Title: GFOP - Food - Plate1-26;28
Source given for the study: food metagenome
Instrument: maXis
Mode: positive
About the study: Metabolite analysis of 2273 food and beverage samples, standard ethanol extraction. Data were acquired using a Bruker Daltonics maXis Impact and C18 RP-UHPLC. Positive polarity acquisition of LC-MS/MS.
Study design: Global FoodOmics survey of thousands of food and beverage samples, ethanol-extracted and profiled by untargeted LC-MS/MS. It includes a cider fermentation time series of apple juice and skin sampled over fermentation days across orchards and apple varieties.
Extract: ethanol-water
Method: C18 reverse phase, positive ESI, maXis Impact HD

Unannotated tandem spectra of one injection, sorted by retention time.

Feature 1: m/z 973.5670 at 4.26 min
(89.0595;29)
(131.0690;8)
(133.0843;100)
(134.0876;6)
(145.0840;7)
(175.0943;9)
(177.1099;52)
(221.1351;14)
(265.1605;7)
(973.5668;11)

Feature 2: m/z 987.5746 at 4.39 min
(87.0433;8)
(89.0588;34)
(131.0678;10)
(133.0833;100)
(134.0867;8)
(175.0928;11)
(177.1085;50)
(221.1335;12)
(265.1588;6)
(987.5739;17)

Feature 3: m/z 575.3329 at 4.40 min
(87.0431;8)
(89.0587;57)
(101.0583;9)
(102.0654;6)
(124.0781;6)
(131.0676;6)
(133.0831;100)
(134.0865;8)
(145.0827;15)
(177.1084;30)

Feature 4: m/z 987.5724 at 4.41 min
(87.0432;7)
(89.0587;36)
(131.0674;10)
(133.0831;100)
(134.0864;7)
(175.0925;10)
(177.1082;50)
(221.1333;12)
(265.1583;6)
(987.5720;15)

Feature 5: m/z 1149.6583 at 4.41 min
(89.0586;30)
(131.0676;9)
(133.0831;100)
(134.0866;7)
(175.0927;11)
(177.1082;56)
(215.1226;6)
(221.1332;16)
(265.1584;8)
(1149.6580;14)

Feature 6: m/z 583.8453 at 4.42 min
(89.0588;59)
(133.0833;100)
(145.0828;13)
(177.1081;37)
(393.2004;14)
(437.2262;18)
(481.2507;24)
(525.2769;20)
(569.3019;16)
(581.3012;11)

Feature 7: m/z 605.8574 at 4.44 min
(89.0587;49)
(133.0830;100)
(145.0826;11)
(177.1080;39)
(393.2000;10)
(437.2251;15)
(481.2502;18)
(525.2758;20)
(569.2996;15)
(581.3002;10)

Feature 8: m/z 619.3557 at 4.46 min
(87.0429;7)
(89.0584;47)
(101.0578;7)
(102.0654;5)
(131.0671;6)
(133.0827;100)
(134.0860;7)
(145.0822;13)
(177.1076;35)
(221.1326;5)

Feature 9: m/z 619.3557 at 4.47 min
(87.0430;8)
(89.0583;51)
(101.0577;8)
(102.0651;5)
(124.0777;5)
(131.0670;6)
(133.0825;100)
(134.0859;8)
(145.0820;13)
(177.1073;31)

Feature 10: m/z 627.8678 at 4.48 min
(89.0583;49)
(133.0824;100)
(145.0821;11)
(177.1071;38)
(393.1992;10)
(437.2240;13)
(481.2492;16)
(525.2739;18)
(569.2978;17)
(613.3225;13)

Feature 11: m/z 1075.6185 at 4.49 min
(87.0428;8)
(89.0583;34)
(131.0671;11)
(133.0825;100)
(134.0859;7)
(175.0919;12)
(177.1074;50)
(221.1322;12)
(265.1571;6)
(1075.6171;14)

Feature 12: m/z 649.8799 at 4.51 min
(89.0583;48)
(133.0824;100)
(145.0822;10)
(177.1076;40)
(221.1315;9)
(437.2237;11)
(481.2484;14)
(525.2737;16)
(569.2986;17)
(613.3241;12)

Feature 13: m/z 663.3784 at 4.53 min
(87.0426;7)
(89.0582;43)
(101.0575;6)
(131.0665;6)
(133.0823;100)
(134.0856;7)
(145.0819;12)
(175.0915;6)
(177.1072;37)
(221.1319;6)

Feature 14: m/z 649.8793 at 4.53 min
(89.0581;53)
(101.0570;8)
(133.0823;100)
(145.0822;9)
(177.1071;37)
(437.2223;8)
(481.2486;12)
(525.2728;15)
(569.2962;13)
(613.3221;12)

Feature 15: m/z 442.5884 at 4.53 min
(73.0279;12)
(80.0533;10)
(87.0425;13)
(89.0581;86)
(101.0575;14)
(102.0652;19)
(124.0775;14)
(133.0823;100)
(145.0818;22)
(177.1070;26)

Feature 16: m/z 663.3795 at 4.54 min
(87.0426;8)
(89.0581;49)
(101.0574;7)
(102.0650;5)
(124.0771;5)
(131.0666;6)
(133.0822;100)
(134.0855;7)
(145.0817;12)
(177.1070;32)

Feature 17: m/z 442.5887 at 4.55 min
(73.0280;11)
(80.0532;10)
(87.0427;13)
(89.0581;85)
(101.0573;15)
(102.0651;18)
(124.0774;13)
(133.0822;100)
(145.0819;23)
(177.1069;26)

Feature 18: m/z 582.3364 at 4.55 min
(80.0535;11)
(87.0425;8)
(89.0581;49)
(102.0653;29)
(124.0774;30)
(133.0822;100)
(134.0854;6)
(146.0897;14)
(155.0947;15)
(177.1071;32)

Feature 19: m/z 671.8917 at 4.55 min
(89.0579;48)
(133.0821;100)
(145.0816;10)
(177.1070;42)
(437.2227;9)
(481.2486;12)
(525.2734;15)
(569.2960;15)
(613.3218;13)
(657.3473;9)

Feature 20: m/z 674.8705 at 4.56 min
(89.0581;52)
(133.0821;100)
(145.0814;9)
(177.1073;39)
(437.2234;10)
(481.2484;11)
(525.2730;15)
(569.2976;16)
(613.3232;13)
(657.3465;10)

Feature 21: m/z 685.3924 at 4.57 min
(87.0428;8)
(89.0582;46)
(101.0575;7)
(131.0667;6)
(133.0824;100)
(134.0857;8)
(145.0820;12)
(175.0914;5)
(177.1072;35)
(221.1320;6)

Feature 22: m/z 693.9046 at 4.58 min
(89.0583;44)
(133.0823;100)
(145.0820;10)
(177.1073;44)
(221.1321;9)
(481.2486;11)
(525.2729;14)
(569.2980;17)
(613.3231;14)
(657.3482;10)

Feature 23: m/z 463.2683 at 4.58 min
(87.0431;13)
(89.0584;91)
(124.0780;15)
(133.0825;100)
(145.0820;14)
(177.1070;34)
(393.1967;18)
(405.1983;13)
(437.2211;24)
(449.2244;13)

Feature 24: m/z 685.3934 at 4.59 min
(87.0428;8)
(89.0584;51)
(101.0576;7)
(102.0651;5)
(131.0670;6)
(133.0826;100)
(134.0860;7)
(145.0821;12)
(177.1074;34)
(221.1325;6)

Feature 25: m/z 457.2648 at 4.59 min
(73.0281;13)
(80.0534;11)
(87.0424;14)
(89.0584;85)
(101.0575;15)
(102.0653;22)
(124.0780;14)
(133.0825;100)
(145.0821;18)
(177.1077;25)

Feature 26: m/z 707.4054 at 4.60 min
(87.0428;7)
(89.0584;42)
(101.0578;6)
(131.0669;7)
(133.0826;100)
(134.0860;8)
(145.0821;11)
(175.0919;6)
(177.1074;38)
(221.1325;7)

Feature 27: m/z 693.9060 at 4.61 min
(89.0583;45)
(133.0825;100)
(145.0823;9)
(177.1073;40)
(221.1322;10)
(481.2502;9)
(525.2751;10)
(569.2992;15)
(613.3246;10)
(657.3530;9)

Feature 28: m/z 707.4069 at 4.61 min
(87.0428;9)
(89.0585;47)
(101.0578;7)
(131.0670;7)
(133.0827;100)
(134.0860;8)
(145.0824;11)
(175.0923;6)
(177.1077;35)
(221.1325;6)

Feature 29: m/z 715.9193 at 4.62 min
(89.0585;45)
(133.0827;100)
(145.0823;9)
(177.1077;40)
(221.1328;9)
(481.2486;9)
(525.2755;11)
(569.2991;14)
(613.3246;13)
(657.3495;11)

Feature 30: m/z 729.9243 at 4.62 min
(87.0430;7)
(89.0585;40)
(101.0578;5)
(131.0672;7)
(133.0828;100)
(134.0863;8)
(145.0824;10)
(175.0922;6)
(177.1078;40)
(221.1328;8)

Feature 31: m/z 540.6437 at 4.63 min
(80.0542;6)
(87.0429;10)
(89.0585;64)
(101.0573;13)
(102.0657;8)
(124.0773;9)
(133.0827;100)
(134.0867;7)
(145.0820;14)
(177.1074;29)

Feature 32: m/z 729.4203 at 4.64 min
(87.0431;8)
(89.0586;42)
(101.0580;6)
(131.0672;7)
(133.0829;100)
(134.0862;8)
(145.0824;10)
(175.0923;6)
(177.1079;37)
(221.1329;7)

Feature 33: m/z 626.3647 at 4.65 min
(80.0540;10)
(87.0430;9)
(89.0583;46)
(102.0660;28)
(124.0778;30)
(133.0828;100)
(146.0906;14)
(155.0956;11)
(177.1076;30)
(623.0168;9)

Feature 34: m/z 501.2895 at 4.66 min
(73.0282;9)
(80.0536;8)
(87.0427;12)
(89.0583;73)
(101.0575;11)
(102.0653;19)
(124.0777;16)
(133.0824;100)
(145.0820;17)
(177.1072;27)

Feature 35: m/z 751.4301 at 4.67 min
(87.0427;8)
(89.0583;42)
(101.0576;5)
(131.0668;7)
(133.0824;100)
(134.0857;8)
(145.0822;10)
(175.0917;7)
(177.1073;38)
(221.1322;7)

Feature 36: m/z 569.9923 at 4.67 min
(87.0426;10)
(89.0582;62)
(101.0579;12)
(102.0648;8)
(124.0772;8)
(131.0670;5)
(133.0823;100)
(134.0861;7)
(145.0820;13)
(177.1071;29)

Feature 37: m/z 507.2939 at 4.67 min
(87.0420;11)
(89.0581;67)
(102.0648;14)
(124.0774;11)
(133.0821;100)
(145.0815;13)
(177.1074;34)
(437.2243;14)
(481.2480;19)
(493.2490;9)

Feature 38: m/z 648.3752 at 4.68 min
(80.0536;12)
(87.0428;9)
(89.0584;51)
(102.0656;27)
(124.0777;35)
(133.0822;100)
(134.0854;7)
(146.0903;14)
(155.0950;16)
(177.1071;36)

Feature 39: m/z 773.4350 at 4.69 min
(87.0419;8)
(89.0574;41)
(101.0566;5)
(131.0656;7)
(133.0812;100)
(134.0845;7)
(145.0807;10)
(175.0901;7)
(177.1057;40)
(221.1301;8)

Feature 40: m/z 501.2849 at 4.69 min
(73.0274;11)
(80.0530;8)
(87.0420;12)
(89.0574;77)
(101.0566;11)
(102.0644;21)
(124.0767;16)
(133.0812;100)
(145.0805;17)
(177.1054;28)

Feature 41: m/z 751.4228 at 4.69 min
(87.0418;9)
(89.0574;44)
(101.0565;5)
(131.0657;7)
(133.0811;100)
(134.0845;7)
(145.0805;10)
(175.0901;6)
(177.1055;38)
(221.1303;8)

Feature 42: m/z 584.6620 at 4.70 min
(87.0421;10)
(89.0574;60)
(101.0566;11)
(102.0642;9)
(124.0764;8)
(131.0657;5)
(133.0812;100)
(134.0842;7)
(145.0806;12)
(177.1055;31)

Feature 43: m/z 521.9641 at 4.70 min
(87.0423;11)
(89.0575;71)
(102.0646;13)
(124.0762;12)
(133.0813;100)
(144.0724;9)
(145.0811;13)
(177.1055;33)
(437.2212;10)
(481.2458;17)

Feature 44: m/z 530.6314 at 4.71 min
(80.0523;8)
(87.0415;11)
(89.0570;64)
(101.0562;9)
(102.0637;18)
(124.0757;17)
(133.0805;100)
(134.0837;7)
(145.0798;15)
(177.1047;29)

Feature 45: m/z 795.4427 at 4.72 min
(87.0415;8)
(89.0570;38)
(101.0562;5)
(131.0649;8)
(133.0805;100)
(134.0838;7)
(145.0799;9)
(175.0893;7)
(177.1048;41)
(221.1291;8)

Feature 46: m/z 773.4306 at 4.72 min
(87.0415;9)
(89.0569;43)
(101.0563;6)
(131.0649;8)
(133.0804;100)
(134.0837;7)
(145.0798;10)
(175.0888;6)
(177.1048;40)
(221.1288;8)

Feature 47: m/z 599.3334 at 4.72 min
(87.0415;8)
(89.0569;56)
(101.0562;11)
(102.0636;9)
(124.0762;9)
(131.0647;5)
(133.0803;100)
(134.0838;7)
(145.0800;12)
(177.1045;31)

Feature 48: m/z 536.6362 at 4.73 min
(87.0412;9)
(89.0570;61)
(102.0641;14)
(124.0760;11)
(133.0805;100)
(145.0803;14)
(177.1044;36)
(437.2164;9)
(481.2423;15)
(525.2659;16)

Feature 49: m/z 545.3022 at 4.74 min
(80.0519;8)
(87.0409;10)
(89.0563;61)
(101.0554;8)
(102.0631;19)
(124.0749;17)
(133.0795;100)
(145.0789;15)
(155.0915;7)
(177.1035;30)

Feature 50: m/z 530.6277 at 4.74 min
(73.0264;8)
(80.0519;9)
(87.0408;11)
(89.0563;73)
(101.0554;11)
(102.0632;21)
(124.0749;18)
(133.0796;100)
(145.0787;15)
(177.1034;28)

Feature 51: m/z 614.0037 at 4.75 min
(87.0406;9)
(89.0564;58)
(101.0555;11)
(102.0630;10)
(124.0748;9)
(131.0639;5)
(133.0795;100)
(134.0827;7)
(145.0787;11)
(177.1036;31)

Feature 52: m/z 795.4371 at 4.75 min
(87.0408;9)
(89.0563;43)
(101.0548;5)
(131.0641;7)
(133.0796;100)
(134.0827;8)
(145.0788;9)
(175.0880;7)
(177.1034;40)
(221.1270;9)

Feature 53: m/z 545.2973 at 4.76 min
(80.0511;8)
(87.0399;12)
(89.0554;70)
(101.0542;9)
(102.0622;21)
(124.0738;18)
(133.0781;100)
(145.0775;15)
(146.0846;8)
(177.1018;30)

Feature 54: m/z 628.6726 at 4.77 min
(87.0399;8)
(89.0555;54)
(101.0542;10)
(102.0620;9)
(124.0738;9)
(131.0629;5)
(133.0781;100)
(134.0815;7)
(145.0773;10)
(177.1016;34)

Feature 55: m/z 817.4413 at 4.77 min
(87.0398;8)
(89.0554;42)
(131.0625;9)
(133.0782;100)
(134.0816;8)
(145.0773;9)
(175.0861;7)
(177.1014;41)
(221.1250;9)
(815.4095;5)

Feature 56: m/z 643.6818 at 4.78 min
(87.0400;9)
(89.0554;51)
(101.0545;10)
(102.0619;8)
(124.0737;8)
(131.0625;6)
(133.0782;100)
(134.0815;7)
(145.0773;10)
(177.1016;33)

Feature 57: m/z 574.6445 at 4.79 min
(87.0397;10)
(89.0552;56)
(101.0542;8)
(102.0619;18)
(124.0734;18)
(133.0779;100)
(145.0771;13)
(146.0845;8)
(155.0897;8)
(177.1012;31)

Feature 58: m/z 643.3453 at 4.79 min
(87.0395;9)
(89.0552;53)
(101.0542;10)
(102.0617;9)
(124.0733;9)
(131.0625;6)
(133.0778;100)
(134.0814;7)
(145.0771;11)
(177.1012;34)

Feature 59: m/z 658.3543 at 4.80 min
(87.0399;8)
(89.0553;50)
(101.0542;9)
(102.0618;8)
(124.0732;8)
(133.0779;100)
(134.0811;7)
(145.0771;11)
(177.1012;37)
(221.1245;6)

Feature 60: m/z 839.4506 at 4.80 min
(87.0396;8)
(89.0552;40)
(101.0541;5)
(131.0619;7)
(133.0777;100)
(134.0813;7)
(145.0772;8)
(175.0858;9)
(177.1010;43)
(221.1245;9)

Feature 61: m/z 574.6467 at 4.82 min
(87.0399;9)
(89.0554;60)
(101.0542;8)
(102.0622;19)
(124.0738;17)
(133.0783;100)
(145.0776;13)
(146.0853;8)
(155.0901;9)
(177.1018;30)

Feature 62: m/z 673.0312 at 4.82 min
(87.0399;8)
(89.0556;50)
(101.0546;9)
(102.0620;8)
(124.0737;8)
(131.0627;6)
(133.0783;100)
(134.0816;7)
(145.0775;10)
(177.1017;35)

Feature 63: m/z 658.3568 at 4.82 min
(87.0400;9)
(89.0554;53)
(101.0547;9)
(102.0621;8)
(124.0741;9)
(131.0628;6)
(133.0782;100)
(134.0818;7)
(145.0771;11)
(177.1020;33)

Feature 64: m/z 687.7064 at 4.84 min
(87.0403;9)
(89.0556;49)
(101.0546;9)
(102.0624;8)
(124.0739;8)
(133.0785;100)
(134.0821;8)
(145.0777;10)
(177.1021;36)
(221.1252;7)

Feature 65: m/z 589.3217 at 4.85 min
(87.0399;10)
(89.0556;57)
(101.0546;9)
(102.0624;17)
(124.0736;17)
(133.0785;100)
(145.0774;12)
(146.0853;8)
(155.0906;8)
(177.1020;30)

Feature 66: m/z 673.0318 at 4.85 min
(87.0398;9)
(89.0557;49)
(101.0545;10)
(102.0625;8)
(124.0739;8)
(131.0634;6)
(133.0784;100)
(134.0813;7)
(145.0781;10)
(177.1021;34)

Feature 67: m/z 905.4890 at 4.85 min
(87.0402;8)
(89.0556;38)
(131.0629;8)
(133.0785;100)
(134.0814;7)
(145.0777;7)
(175.0864;8)
(177.1020;45)
(221.1257;11)
(903.4634;16)

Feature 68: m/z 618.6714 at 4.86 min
(87.0402;10)
(89.0557;57)
(101.0547;7)
(102.0623;18)
(124.0739;18)
(133.0786;100)
(145.0778;11)
(146.0853;9)
(155.0904;9)
(177.1022;33)

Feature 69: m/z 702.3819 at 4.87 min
(87.0403;9)
(89.0556;50)
(101.0546;9)
(102.0624;7)
(124.0740;8)
(131.0629;7)
(133.0785;100)
(134.0817;6)
(145.0778;11)
(177.1021;38)

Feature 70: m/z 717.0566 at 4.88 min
(87.0402;9)
(89.0557;46)
(101.0548;8)
(124.0742;7)
(131.0631;6)
(133.0786;100)
(134.0817;8)
(145.0780;9)
(177.1022;39)
(221.1261;7)

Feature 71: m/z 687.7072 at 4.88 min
(87.0402;8)
(89.0557;49)
(101.0549;8)
(102.0617;8)
(124.0746;9)
(133.0786;100)
(134.0821;7)
(145.0780;10)
(177.1025;39)
(221.1258;7)

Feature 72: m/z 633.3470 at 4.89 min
(87.0405;10)
(89.0558;53)
(101.0548;6)
(102.0626;17)
(124.0745;16)
(133.0788;100)
(145.0779;10)
(146.0854;8)
(155.0906;9)
(177.1026;32)

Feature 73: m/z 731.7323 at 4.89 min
(87.0403;9)
(89.0558;49)
(101.0549;9)
(124.0739;7)
(131.0630;8)
(133.0788;100)
(134.0823;8)
(145.0784;10)
(177.1026;40)
(221.1267;7)

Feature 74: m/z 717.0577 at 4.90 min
(87.0402;8)
(89.0559;49)
(101.0543;8)
(102.0623;7)
(124.0739;8)
(133.0788;100)
(134.0821;7)
(145.0781;10)
(177.1027;37)
(221.1266;7)

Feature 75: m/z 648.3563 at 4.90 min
(87.0403;9)
(89.0559;52)
(102.0626;17)
(124.0739;17)
(131.0633;6)
(133.0788;100)
(145.0778;10)
(146.0857;9)
(155.0909;9)
(177.1025;35)

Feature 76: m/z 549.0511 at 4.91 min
(80.0514;8)
(87.0402;12)
(89.0557;68)
(101.0547;14)
(102.0622;18)
(124.0739;15)
(133.0788;100)
(134.0820;8)
(145.0785;13)
(177.1022;27)

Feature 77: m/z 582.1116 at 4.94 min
(80.0571;7)
(87.0467;12)
(89.0624;67)
(101.0623;11)
(102.0701;16)
(124.0832;16)
(133.0885;100)
(145.0889;12)
(146.0960;8)
(177.1156;33)

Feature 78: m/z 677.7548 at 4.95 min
(87.0471;8)
(89.0625;50)
(102.0704;10)
(124.0836;13)
(133.0886;100)
(134.0916;8)
(145.0885;8)
(155.1032;8)
(177.1151;38)
(221.1427;8)

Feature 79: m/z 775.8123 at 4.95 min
(87.0465;8)
(89.0624;45)
(124.0840;7)
(131.0727;7)
(133.0886;100)
(134.0918;6)
(145.0890;9)
(175.1002;7)
(177.1156;38)
(221.1424;8)

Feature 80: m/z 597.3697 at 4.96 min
(87.0467;10)
(89.0622;58)
(101.0617;9)
(102.0701;11)
(124.0833;11)
(133.0884;100)
(145.0886;12)
(177.1154;34)
(525.2972;7)
(569.3260;8)

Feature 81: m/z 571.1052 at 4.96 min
(87.0466;9)
(89.0623;62)
(101.0621;10)
(102.0697;13)
(124.0835;14)
(133.0887;100)
(134.0921;7)
(145.0890;11)
(177.1160;33)
(569.3254;8)

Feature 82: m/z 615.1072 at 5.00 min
(87.0434;13)
(89.0588;63)
(101.0581;9)
(102.0662;15)
(124.0781;10)
(133.0833;100)
(134.0865;8)
(145.0830;10)
(177.1085;33)
(613.3272;6)

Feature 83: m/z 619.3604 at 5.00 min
(87.0427;9)
(89.0589;53)
(102.0663;14)
(124.0782;11)
(133.0832;100)
(177.1084;35)
(477.9796;15)
(539.9951;31)
(558.0038;12)
(569.3000;9)

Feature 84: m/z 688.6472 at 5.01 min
(87.0429;10)
(89.0588;50)
(101.0579;8)
(102.0659;8)
(124.0786;7)
(133.0832;100)
(134.0862;7)
(145.0831;10)
(177.1084;41)
(221.1328;9)

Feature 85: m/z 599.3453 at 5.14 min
(89.0590;63)
(101.0587;12)
(124.0792;12)
(133.0835;100)
(144.0744;11)
(145.0822;12)
(177.1089;45)
(596.6490;21)
(596.9838;21)
(597.3181;19)

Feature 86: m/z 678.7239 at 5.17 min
(89.0588;55)
(133.0835;100)
(144.0736;11)
(177.1089;42)
(221.1345;9)
(481.2531;14)
(525.2790;18)
(569.3049;15)
(613.3274;14)
(657.3546;13)

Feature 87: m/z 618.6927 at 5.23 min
(89.0591;57)
(133.0840;100)
(177.1088;40)
(393.9625;16)
(455.9791;17)
(475.9829;18)
(477.9797;32)
(525.2768;15)
(539.9959;81)
(558.0062;31)

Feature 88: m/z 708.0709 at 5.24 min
(89.0588;63)
(133.0837;100)
(177.1083;35)
(215.1238;25)
(481.2536;13)
(525.2797;17)
(569.3049;19)
(613.3272;17)
(657.3538;16)
(704.8752;12)

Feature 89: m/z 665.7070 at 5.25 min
(89.0589;50)
(133.0839;100)
(144.0736;11)
(177.1085;39)
(525.2749;13)
(569.3007;15)
(657.3524;11)
(663.3522;22)
(663.6815;16)
(664.0175;10)

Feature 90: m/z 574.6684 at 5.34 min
(89.0589;56)
(124.0797;13)
(133.0839;100)
(145.0837;16)
(177.1089;37)
(199.1277;10)
(215.1245;17)
(481.2572;10)
(525.2773;12)
(569.3066;13)

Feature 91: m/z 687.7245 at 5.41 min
(87.0420;8)
(89.0580;55)
(133.0824;100)
(134.0850;8)
(177.1071;38)
(525.2734;9)
(569.2934;11)
(613.3235;11)
(657.3453;8)
(685.3574;7)

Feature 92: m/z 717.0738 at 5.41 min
(87.0420;9)
(89.0582;45)
(133.0824;100)
(145.0818;11)
(177.1074;43)
(481.2481;9)
(525.2720;10)
(569.2978;10)
(613.3214;13)
(657.3444;9)

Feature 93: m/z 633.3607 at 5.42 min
(89.0582;56)
(133.0820;100)
(144.0732;10)
(177.1073;34)
(215.1223;12)
(437.2236;11)
(481.2511;13)
(525.2714;14)
(569.2958;18)
(613.3224;13)

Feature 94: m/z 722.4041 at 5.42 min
(89.0582;51)
(133.0824;100)
(144.0723;9)
(177.1069;41)
(221.1316;9)
(481.2484;10)
(525.2725;17)
(569.2976;16)
(613.3215;17)
(657.3447;15)

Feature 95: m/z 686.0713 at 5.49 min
(89.0604;48)
(101.0599;9)
(133.0857;100)
(134.0885;7)
(145.0863;8)
(177.1117;42)
(221.1369;7)
(525.2896;8)
(569.3145;11)
(613.3376;9)

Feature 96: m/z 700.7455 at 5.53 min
(87.0454;8)
(89.0607;46)
(101.0603;11)
(133.0860;100)
(177.1120;38)
(213.1487;11)
(221.1367;10)
(525.2832;9)
(569.3090;8)
(613.3376;10)

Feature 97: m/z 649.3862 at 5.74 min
(87.0454;12)
(89.0603;46)
(133.0854;100)
(144.0772;16)
(177.1119;40)
(437.2338;9)
(481.2607;19)
(525.2850;20)
(569.3144;19)
(613.3365;15)

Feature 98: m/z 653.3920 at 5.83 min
(89.0605;24)
(133.0858;49)
(157.1225;100)
(158.1259;8)
(177.1114;18)
(525.2880;7)
(650.3640;8)
(650.6905;13)
(651.0246;14)
(651.3663;8)

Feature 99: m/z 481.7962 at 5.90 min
(89.0608;6)
(133.0857;8)
(157.1221;100)
(158.1256;10)
(177.1127;4)

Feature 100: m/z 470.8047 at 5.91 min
(89.0606;11)
(102.0682;3)
(113.0970;3)
(133.0861;10)
(157.1222;100)
(158.1256;12)
(223.0465;8)
(259.0212;3)
(343.1417;3)
(469.2464;3)

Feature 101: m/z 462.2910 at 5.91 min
(73.0297;4)
(89.0604;10)
(113.0957;4)
(133.0861;11)
(157.1218;100)
(158.1242;12)
(165.0895;7)
(177.1125;7)
(460.3335;4)
(460.3713;6)

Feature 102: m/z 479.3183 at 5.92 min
(89.0610;14)
(133.0862;17)
(157.1221;100)
(158.1235;5)
(177.1128;6)
(196.0855;4)

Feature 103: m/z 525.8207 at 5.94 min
(89.0610;15)
(124.0799;4)
(133.0855;22)
(157.1223;100)
(158.1248;10)
(177.1128;9)
(481.2599;4)

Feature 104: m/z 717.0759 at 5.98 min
(87.0429;11)
(89.0584;65)
(124.0773;9)
(133.0822;100)
(177.1070;41)
(481.2507;10)
(525.2707;11)
(569.2975;10)
(613.3224;12)
(657.3505;9)

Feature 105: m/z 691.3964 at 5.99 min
(89.0585;41)
(133.0824;100)
(134.0861;9)
(177.1078;31)
(221.1321;9)
(437.2237;10)
(525.2731;12)
(569.3004;11)
(613.3289;9)
(657.3499;9)

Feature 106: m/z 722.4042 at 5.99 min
(89.0583;45)
(133.0829;100)
(166.0866;10)
(177.1070;43)
(437.2234;9)
(481.2468;12)
(525.2748;11)
(569.3001;13)
(613.3217;14)
(657.3512;12)

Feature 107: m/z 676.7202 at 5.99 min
(89.0582;43)
(131.0674;10)
(133.0826;100)
(134.0851;10)
(177.1078;44)
(481.2472;11)
(525.2718;14)
(569.2979;12)
(613.3265;14)
(657.3495;11)

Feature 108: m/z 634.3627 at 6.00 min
(89.0584;49)
(133.0821;100)
(157.1183;37)
(177.1082;39)
(221.1326;10)
(437.2274;11)
(481.2469;14)
(525.2736;17)
(569.3007;13)
(613.3240;11)

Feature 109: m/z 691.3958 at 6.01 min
(87.0423;10)
(89.0584;53)
(133.0825;100)
(177.1081;37)
(221.1321;10)
(481.2505;11)
(525.2728;12)
(569.2974;14)
(613.3205;16)
(657.3472;13)

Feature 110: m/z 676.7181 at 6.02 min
(89.0583;51)
(133.0825;100)
(144.0723;9)
(177.1082;37)
(221.1325;9)
(481.2487;10)
(525.2731;13)
(569.2967;13)
(613.3249;13)
(657.3479;13)

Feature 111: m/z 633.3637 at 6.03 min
(87.0427;10)
(89.0586;48)
(133.0823;100)
(144.0721;11)
(171.1334;14)
(177.1069;36)
(481.2473;16)
(525.2725;15)
(569.2982;18)
(613.3242;16)

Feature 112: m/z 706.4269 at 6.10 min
(89.0608;50)
(133.0861;100)
(171.1382;34)
(177.1120;39)
(323.2589;34)
(525.2891;14)
(569.3157;13)
(613.3389;13)
(704.4048;20)
(704.9099;15)

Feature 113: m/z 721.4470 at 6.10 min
(89.0606;43)
(133.0864;100)
(171.1384;31)
(177.1123;47)
(221.1392;12)
(279.2319;15)
(305.2488;14)
(323.2588;72)
(324.2622;16)
(525.2907;12)

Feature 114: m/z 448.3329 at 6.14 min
(88.0746;11)
(104.0691;20)
(148.0938;14)
(165.0874;100)
(205.1181;13)
(280.2575;15)
(430.3228;71)
(431.3274;22)
(446.3903;50)
(448.3320;18)

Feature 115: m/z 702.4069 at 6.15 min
(89.0590;47)
(101.0581;9)
(133.0830;100)
(177.1085;41)
(221.1338;9)
(305.2405;10)
(323.2509;35)
(525.2783;9)
(569.2998;13)
(613.3262;9)

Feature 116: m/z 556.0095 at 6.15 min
(89.0584;56)
(133.0833;100)
(153.1229;17)
(171.1347;16)
(177.1081;32)
(195.1186;13)
(211.1640;13)
(261.2154;15)
(305.2406;35)
(323.2509;38)

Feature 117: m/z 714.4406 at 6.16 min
(89.0588;43)
(133.0835;100)
(145.0825;8)
(175.0936;8)
(177.1087;39)
(221.1331;8)
(305.2396;9)
(323.2516;45)
(324.2565;11)
(613.3330;7)

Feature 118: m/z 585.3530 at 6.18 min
(89.0578;55)
(95.0839;11)
(125.0928;12)
(133.0820;100)
(145.0825;10)
(153.1226;21)
(177.1068;31)
(261.2124;13)
(305.2381;36)
(323.2483;45)
